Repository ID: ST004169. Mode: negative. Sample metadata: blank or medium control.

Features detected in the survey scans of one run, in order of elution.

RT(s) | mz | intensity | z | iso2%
1114 | 87.027 | 2.9e4 | - | -
1116 | 139.005 | 1.1e5 | - | -
1116 | 238.047 | 3.6e4 | - | -
1116 | 184.014 | 3.3e4 | - | -
1116 | 120.019 | 3.1e4 | - | -
1116 | 216.004 | 2.4e4 | - | -
1118 | 124.002 | 4.5e4 | - | -
1118 | 205.007 | 4.1e4 | - | -
1118 | 241.047 | 3.5e4 | - | -
1120 | 140.964 | 4.9e4 | - | -
1120 | 168.065 | 3.1e4 | - | -
1120 | 407.900 | 2.7e4 | - | -
1120 | 153.066 | 2.5e4 | - | -
1120 | 228.999 | 2.5e4 | - | -
1122 | 210.032 | 4.6e4 | - | -
1122 | 117.029 | 3.0e4 | - | -
1122 | 147.029 | 2.9e4 | - | -
1122 | 318.037 | 2.9e4 | - | -
1122 | 152.982 | 2.8e4 | - | -
1124 | 125.002 | 4.6e4 | - | -
1124 | 208.035 | 4.0e4 | - | -
1124 | 394.042 | 2.6e4 | - | -
1124 | 158.943 | 2.3e4 | - | -
1129 | 136.009 | 8.4e4 | - | -
1129 | 136.009 | 6.8e4 | - | -
1129 | 124.993 | 4.8e4 | - | -
1129 | 149.987 | 4.5e4 | - | -
1129 | 163.039 | 3.6e4 | - | -
1129 | 294.910 | 3.5e4 | - | -
1129 | 220.010 | 3.3e4 | - | -
1129 | 115.002 | 2.7e4 | - | -
1129 | 361.094 | 2.4e4 | - | -
1131 | 265.147 | 4.1e4 | - | -
1131 | 149.023 | 3.0e4 | - | -
1133 | 103.997 | 3.6e4 | - | -
1133 | 138.942 | 3.3e4 | - | -
1133 | 138.054 | 3.1e4 | - | -
1133 | 166.060 | 2.9e4 | - | -
1133 | 242.220 | 1.9e4 | - | -
1135 | 297.242 | 3.0e4 | - | -
